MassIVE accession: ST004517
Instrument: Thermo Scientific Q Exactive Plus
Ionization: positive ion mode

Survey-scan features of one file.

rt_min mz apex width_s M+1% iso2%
5.86 330.2386 6.5e5 3 - -
5.89 239.1391 6.7e5 4 10 -
5.91 215.1756 4.9e5 4 12 -
5.91 506.1920 2.0e6 3 30 5
5.92 377.1457 3.7e6 3 17 3
5.96 416.2127 1.1e6 13 19 -
5.96 360.2130 4.9e5 4 16 19
5.98 88.0758 2.3e6 21 - -
5.98 385.2070 2.0e6 3 16 -
5.98 430.2649 1.9e6 4 19 -
5.98 275.1392 6.5e5 4 18 -
6.00 251.1645 1.2e6 3 14 -
6.00 231.1132 2.6e6 4 13 -
6.02 245.1863 3.7e6 4 12 -
6.03 330.2389 9.4e5 4 16 10
6.04 342.1763 1.0e6 9 13 -
6.05 88.0758 2.1e6 3 - -
6.07 356.2281 2.3e6 4 17 -
6.07 314.2174 7.6e5 4 15 -
6.08 118.0863 2.2e6 13 - -
6.08 311.1703 1.7e6 4 13 -
6.08 267.1805 9.3e5 11 11 -
6.11 358.2436 4.1e6 5 15 -
6.11 341.2172 7.6e5 5 18 -
6.11 386.2749 5.6e5 5 17 -
6.13 298.1862 8.0e5 4 12 -
6.13 282.1338 5.5e5 4 17 -
6.15 84.0810 1.1e6 75 - -
6.15 201.1121 5.3e5 4 - -
6.18 492.3013 7.2e5 9 24 6
6.18 411.2223 5.1e5 3 17 -
6.19 437.2355 8.4e5 3 20 -
6.21 279.1703 1.4e6 4 15 -
6.21 302.1500 2.7e6 9 20 2
6.21 256.6633 1.5e6 6 25 -
6.21 382.1859 7.2e5 3 21 -
6.21 414.0484 5.4e5 4 14 99
6.21 301.1646 5.2e5 4 21 -
6.21 283.1540 5.1e5 3 11 -
6.21 354.2080 4.8e5 3 33 -
6.25 330.2388 1.6e6 3 15 -
6.26 359.2290 5.4e5 3 14 -
6.27 174.1127 6.8e5 4 - -
6.27 86.0966 5.2e5 59 - -
6.28 274.1439 7.0e5 4 15 -
6.31 460.2387 1.0e6 13 19 4
6.32 474.2908 1.9e6 4 21 -
6.32 429.2331 1.5e6 4 16 -
6.32 322.1763 8.6e5 4 13 -
6.34 347.1239 9.5e5 3 17 -
6.35 302.2076 1.9e6 4 13 -
6.35 354.1450 6.4e5 3 22 -
6.37 268.1392 6.1e5 5 - -
6.39 192.0655 1.6e6 4 11 -
6.39 146.0601 9.5e5 4 8 4
6.40 253.1799 4.0e6 4 15 -
6.40 235.1694 2.9e6 4 16 -
6.40 223.1694 1.9e6 4 14 -
6.40 232.1545 1.5e6 4 11 -
6.40 271.1905 7.1e5 4 15 -
6.43 88.0758 2.4e6 35 - -
6.43 256.1181 1.2e6 4 13 -
6.43 279.1705 5.7e5 4 - -
6.44 316.2232 6.4e5 6 17 -
6.44 536.3274 6.1e5 8 25 6
6.45 402.2697 2.5e6 5 17 3
6.45 385.2432 5.0e5 5 15 -
6.46 358.2435 7.2e5 4 16 -
6.48 481.2616 9.0e5 4 24 -
6.48 359.2288 8.7e5 5 19 -
6.49 355.1961 2.0e6 4 16 -
6.49 332.2179 1.2e6 4 15 4
6.49 400.2540 1.1e6 5 18 -
6.49 386.2019 1.1e6 9 19 -
6.49 328.2330 8.3e5 11 16 -
6.49 312.2015 6.6e5 4 - -
6.49 455.2483 5.4e5 4 24 -
6.52 232.1181 7.9e5 3 10 -
6.55 174.1126 5.7e5 4 - -
6.56 143.0703 8.3e5 4 - -
6.56 227.1279 7.0e5 4 11 -
6.56 287.1139 7.0e5 4 - -
6.56 115.0753 5.4e5 4 - -
6.57 342.2122 9.0e5 5 15 -
6.59 208.0969 7.0e5 4 11 -
6.60 302.2075 3.1e6 4 15 2
6.61 473.2589 1.5e6 3 19 -
6.61 518.3167 1.4e6 4 26 -
6.61 504.2647 1.0e6 12 21 5
6.62 280.1180 5.3e5 4 14 -
6.69 269.1748 1.3e6 4 14 -
6.69 375.1914 1.1e6 10 21 -
6.69 346.2336 6.0e5 4 14 -
6.69 580.3539 5.9e5 8 27 -
6.72 279.1703 2.3e6 5 15 2
6.72 359.2287 9.3e5 4 16 -
6.72 316.2231 6.9e5 4 - -
6.72 374.2284 6.0e5 6 18 -
6.75 548.3635 2.5e6 5 26 6
6.75 446.2958 1.8e6 5 20 4
6.76 88.0758 2.3e6 14 - -
6.76 332.2180 1.0e6 3 15 -
6.76 525.2878 5.5e5 3 24 -
6.79 86.0966 5.0e5 148 - -
6.81 332.1493 9.0e5 7 18 -
6.81 134.0601 8.9e5 5 9 -
6.81 314.1387 7.5e5 7 18 -
6.81 402.2698 6.2e5 4 18 -
6.82 165.0548 2.1e6 4 9 -
6.82 147.0441 1.4e6 4 8 -
6.83 342.2124 5.0e5 5 13 -
6.85 302.2076 2.6e6 4 15 2
6.85 372.2593 8.5e5 7 14 -
6.85 316.2232 7.6e5 3 17 -
6.85 211.1330 5.3e5 5 14 -
6.86 399.2225 1.7e6 4 17 -
6.86 444.2803 1.0e6 4 19 -
6.87 325.1759 2.1e6 3 17 2
6.87 430.2282 1.1e6 12 20 -
6.88 562.3432 1.2e6 3 26 -
6.88 517.2853 1.1e6 7 24 5
6.88 186.1126 4.9e5 7 10 -
6.89 548.2909 1.1e6 11 26 5
6.90 323.1602 1.5e6 7 16 3
6.91 281.1960 5.8e5 8 14 -
6.93 312.2016 4.7e5 10 - -
6.94 88.0758 2.2e6 11 - -
6.95 312.1653 1.3e6 4 11 -
6.95 546.2589 7.4e5 5 26 -
6.95 386.2384 6.8e5 5 18 -
6.97 344.2544 7.0e5 4 18 -
6.99 592.3898 3.0e6 3 27 6
6.99 569.3139 9.1e5 3 26 -
6.99 274.1700 5.7e5 3 23 -
7.02 490.3220 1.3e6 4 25 -
7.04 111.0805 8.5e5 6 7 -
7.04 375.2068 5.2e5 3 26 -
7.09 88.0758 2.3e6 12 - -
7.09 118.0862 2.2e6 323 - -
7.09 266.1024 6.9e5 3 13 -
7.09 313.1645 6.5e5 3 19 -
7.12 446.2958 5.2e5 3 21 -
7.13 561.3115 1.0e6 7 28 7
7.13 606.3690 8.8e5 3 29 -
7.13 226.1075 4.6e5 4 - -
7.14 592.3174 1.0e6 13 29 6
7.15 325.1759 9.4e5 4 - -
7.17 416.2853 6.4e5 7 22 -
7.18 443.2488 1.6e6 4 20 -
7.18 488.3065 6.0e5 5 23 -
7.19 235.1080 1.9e6 5 13 -
7.20 474.2544 1.0e6 12 - -
7.20 386.2385 4.7e5 4 17 -
7.22 591.3585 4.0e6 3 27 7
7.22 304.6964 3.9e6 3 27 -
7.22 313.2096 2.7e6 4 30 -
7.22 636.4163 2.1e6 3 30 7
7.22 613.3401 5.4e5 3 25 -
7.23 193.0496 4.8e5 4 - -
7.26 220.1005 9.1e5 4 - -
7.26 534.3480 8.5e5 5 27 -
7.26 305.1861 6.4e5 7 22 -
7.28 430.2647 6.1e5 5 18 -
7.28 342.2487 5.3e5 10 21 -
7.30 195.0653 2.9e6 4 10 -
7.30 88.0758 2.2e6 5 - -
7.30 177.0547 1.6e6 4 10 -
7.30 269.1749 1.5e6 3 14 -
7.30 320.1993 8.5e5 6 29 -
7.30 239.1643 6.5e5 4 16 -
7.30 311.6860 5.1e5 6 - -
7.31 294.1702 2.0e6 4 17 -
7.32 307.1654 8.1e5 3 16 -
7.35 605.3380 9.0e5 7 23 7
7.36 302.1388 1.4e6 3 17 -
7.36 365.2333 6.9e5 9 30 -
7.37 636.3437 9.6e5 13 29 8
7.37 331.1176 9.0e5 3 19 -
7.37 300.1014 4.9e5 3 - -
7.38 490.3219 4.7e5 4 22 -
7.41 356.1914 2.0e6 3 14 -
7.41 414.1657 5.5e5 3 20 -
7.41 188.1281 5.3e5 4 - -
7.41 680.4422 1.2e6 3 38 8
7.41 356.2278 6.1e5 10 - -
7.43 635.3845 2.4e6 3 29 7
7.44 460.3114 5.3e5 7 - -
7.45 487.2748 1.4e6 4 22 -
7.45 316.1807 7.7e5 4 28 -
7.45 532.3324 6.2e5 3 25 -
7.47 336.1919 8.3e5 4 19 -
7.48 578.3746 6.8e5 5 29 -
7.49 296.2434 4.9e5 7 15 -
7.50 251.1854 2.7e6 9 13 -
7.50 131.0856 5.2e5 5 9 -
7.52 387.2463 8.1e5 9 37 -
7.53 310.1650 5.7e5 3 - -
7.54 137.0598 5.9e5 3 - -
7.55 333.6991 2.7e6 5 33 -
7.55 325.1859 1.7e6 6 26 -
7.55 649.3640 5.1e5 7 34 -
7.55 294.1702 4.7e5 4 - -
7.56 518.2804 1.1e6 11 21 -
7.56 474.2908 5.7e5 5 23 -
7.57 308.1494 2.3e6 3 15 -
7.57 307.1654 9.8e5 5 17 -
7.58 680.3697 8.6e5 12 31 9
7.59 182.0812 2.0e6 4 9 -
7.59 325.1759 2.0e6 4 19 -
7.59 164.0706 1.1e6 4 8 -
7.61 371.2512 2.2e6 3 33 -
7.61 679.4105 1.5e6 3 30 8
7.61 724.4682 1.1e6 3 33 -
7.61 386.2748 6.5e5 8 14 -
7.61 359.7133 5.3e5 3 26 -
7.63 338.1936 1.2e6 3 27 -
7.63 346.7069 6.8e5 4 30 -
7.65 321.1810 5.2e5 9 17 -
7.65 188.1282 5.1e5 5 - -
7.67 504.3375 4.8e5 7 21 -
7.67 195.1380 4.6e5 5 - -
7.69 710.4165 3.0e6 10 34 -
7.69 299.1127 2.2e6 4 15 -
7.69 237.0759 9.0e5 4 11 -
7.69 409.2594 8.6e5 9 39 -
7.69 383.2428 7.3e5 4 23 -
7.69 622.4007 5.5e5 4 29 -
7.70 531.3009 1.4e6 3 24 -
7.70 258.1528 7.3e5 6 26 -
7.70 316.1392 6.9e5 4 14 -
7.70 321.0946 6.2e5 4 17 -
7.70 193.0496 5.9e5 4 - -
7.74 347.1989 2.5e6 6 30 -
7.74 88.0758 2.3e6 41 - -
7.74 378.2404 9.1e5 6 34 -
7.77 724.3958 6.8e5 10 36 9
7.78 393.2642 2.4e6 3 35 -
7.78 371.2158 9.9e5 10 33 -
7.78 723.4369 8.0e5 3 35 -
7.78 768.4948 5.9e5 4 33 -
7.78 381.7266 4.8e5 4 35 -
7.79 400.2177 1.8e6 5 18 -
7.81 562.3069 1.0e6 11 - -
7.81 360.2067 1.0e6 4 41 -
7.81 368.7199 6.5e5 4 27 -
7.82 337.1758 6.2e5 8 - -
7.83 431.2725 7.5e5 10 40 -
7.90 754.4427 1.5e6 10 36 11
7.90 400.2539 1.1e6 6 36 -
7.92 369.2120 2.9e6 6 33 -
7.93 259.1604 1.5e6 5 25 -
7.93 575.3269 1.4e6 3 25 -
7.93 305.1859 9.8e5 6 22 -
7.94 415.2772 2.7e6 4 42 -
7.94 180.1018 6.7e5 6 10 -
7.94 812.5205 5.3e5 3 - -
7.96 393.2287 1.7e6 10 38 -
7.96 767.4627 5.1e5 4 31 -
7.96 403.7393 4.9e5 4 40 -
7.97 146.0600 2.0e6 6 8 -
7.97 163.1329 6.1e5 10 - -
7.98 382.2197 1.2e6 4 38 -
7.98 390.7330 6.6e5 4 - -
7.98 194.1176 4.9e5 10 - -
8.00 453.2853 7.4e5 10 38 -
8.01 334.1650 2.2e6 3 17 -
8.01 281.1174 1.0e6 3 17 -
8.01 299.1280 6.4e5 3 18 -
8.01 384.7154 4.8e5 10 - -
8.05 88.0758 2.3e6 8 - -
8.05 364.2436 5.3e5 4 37 -
8.08 343.1388 2.8e6 4 19 -
8.08 391.2250 2.8e6 6 44 -
8.08 388.1965 2.3e6 4 18 -
8.08 365.1208 1.6e6 4 16 -
8.08 422.2670 1.4e6 5 38 -
8.08 798.4688 1.3e6 9 39 13
8.08 237.0758 1.3e6 4 14 -
8.08 606.3328 1.1e6 10 27 -
8.10 437.2904 2.6e6 4 49 -
8.10 243.0878 9.8e5 4 12 -
8.10 425.7525 5.1e5 4 39 -
8.10 856.5467 5.0e5 3 37 -
8.12 415.2417 1.9e6 10 34 -
8.12 444.2438 1.7e6 4 20 -
8.13 619.3536 1.1e6 4 27 -
8.13 475.2986 7.0e5 10 44 -
8.14 404.2329 1.1e6 4 42 -
8.14 412.7463 4.8e5 4 - -
8.17 406.7289 6.3e5 10 35 -
8.20 426.2058 2.6e6 4 22 4
8.20 180.1019 5.9e5 6 - -
8.21 386.2567 6.5e5 4 36 -
8.22 413.2383 2.9e6 6 39 -
8.22 444.2806 9.3e5 8 40 -
8.22 842.4953 6.3e5 9 40 12
8.24 382.2161 1.5e6 4 20 -
8.24 171.1017 8.7e5 4 - -
8.24 189.1122 5.8e5 4 - -
8.25 872.5423 3.0e6 3 45 13
8.25 459.3038 2.2e6 3 46 -
8.25 484.3017 8.4e5 7 32 -
8.25 447.7659 5.0e5 4 36 -
8.26 650.3594 9.8e5 10 34 10
8.26 497.3115 6.6e5 10 47 -
8.26 190.0499 6.3e5 5 - -
8.27 437.2545 1.9e6 11 44 -
8.27 337.1759 9.3e5 4 20 5
8.29 339.1917 1.4e6 5 21 -
8.29 426.2461 1.1e6 4 38 -
8.31 362.2439 4.8e5 6 19 -
8.33 349.2203 1.9e6 5 34 -
8.33 340.7070 1.4e6 4 28 -
8.33 318.1963 1.1e6 3 29 -
8.33 663.3797 6.5e5 3 34 -
8.33 428.7415 6.2e5 10 42 -
8.34 229.1437 2.5e6 3 12 -
8.34 211.1329 8.9e5 4 - -
8.34 247.1542 7.6e5 4 - -
8.37 297.1697 2.7e6 4 16 -
8.37 88.0758 2.2e6 26 - -
8.37 261.1487 1.1e6 4 17 -
8.37 466.2934 9.0e5 5 44 -
8.37 408.2696 6.9e5 4 40 -
8.37 279.1592 6.7e5 7 18 -
8.37 886.5213 5.8e5 9 40 14
8.38 435.2511 2.8e6 6 39 -
8.38 481.3166 2.2e6 3 46 -
8.38 916.5679 2.1e6 3 42 17
8.38 469.7783 5.0e5 4 52 -
8.39 387.1648 2.6e6 4 21 -
8.39 432.2228 2.1e6 5 18 -
8.39 488.2698 1.7e6 4 24 -
8.39 409.1469 1.3e6 5 17 -
8.39 348.1441 7.7e5 4 19 -
8.39 519.3245 6.6e5 9 49 -
8.39 237.0755 5.6e5 4 - -
8.42 305.1861 2.2e6 14 - -
8.42 459.2676 2.1e6 10 41 -
8.42 448.2592 8.7e5 5 42 -
8.43 400.2907 4.9e5 9 21 -
8.46 182.0814 1.0e6 4 - -
8.46 694.3854 8.2e5 10 33 -
8.46 396.2317 7.4e5 4 24 -
8.46 164.0708 6.2e5 4 - -
8.47 450.7544 7.4e5 9 38 -
8.47 461.2395 6.4e5 10 27 -
8.49 323.1967 1.7e6 13 18 -
8.49 240.1232 5.7e5 4 - -
8.49 392.2432 4.6e5 3 - -
8.50 724.4321 4.1e6 4 34 9
8.50 362.7200 3.5e6 4 33 -
8.50 457.2643 2.8e6 6 41 -
8.50 340.2094 1.8e6 4 37 -
8.50 488.3068 8.8e5 7 48 -
8.50 354.2067 6.8e5 4 39 -
8.51 960.5943 2.1e6 3 49 14
8.51 503.3299 1.7e6 3 64 -
8.51 430.2828 5.9e5 4 44 -
8.53 541.3374 6.7e5 8 50 -
8.54 218.2116 4.1e6 4 13 -
8.55 470.2720 1.0e6 3 49 -
8.55 481.7822 9.1e5 10 38 -
8.55 478.7855 4.7e5 3 - -
8.57 174.1853 7.3e5 4 - -
8.59 127.0155 3.1e6 5 - -
8.59 228.1361 1.9e6 5 8 -
8.59 205.0601 6.0e5 5 - -
8.61 481.2806 1.9e6 10 - -
8.61 339.1915 8.5e5 5 26 -
8.61 182.0813 7.9e5 5 - -
8.61 472.7672 7.6e5 9 43 -
8.61 418.1706 6.0e5 8 20 -
8.61 164.0706 5.8e5 3 - -
8.62 254.1752 8.1e5 3 23 -
8.63 479.2773 2.4e6 5 54 -
8.63 1004.6206 1.4e6 3 50 19
8.63 532.2961 1.4e6 4 28 -
8.63 525.3431 1.4e6 4 49 -
8.63 334.1550 9.9e5 4 23 -
8.63 738.4114 7.4e5 9 32 -
8.63 510.3201 6.4e5 5 42 -
8.63 307.1653 5.3e5 4 22 -
8.63 563.3509 5.1e5 10 69 -
8.65 431.1912 1.6e6 4 18 -
8.65 476.2489 1.4e6 4 17 -
8.65 378.2229 1.1e6 6 32 -
8.65 452.2957 6.5e5 4 44 -
8.65 468.3068 5.8e5 4 21 -
8.65 453.1730 5.7e5 5 24 -
8.65 443.7829 4.6e5 3 28 -
8.66 768.4585 2.3e6 4 39 10
8.66 362.2224 1.6e6 4 - -
8.66 376.2200 1.1e6 4 36 -
8.67 384.7331 4.2e6 4 35 -
8.67 408.1654 2.7e6 4 21 -
8.67 373.1284 1.7e6 4 19 -
8.67 492.2853 8.5e5 4 48 -
8.69 503.2938 1.9e6 10 46 -
8.69 318.1338 8.3e5 6 16 -
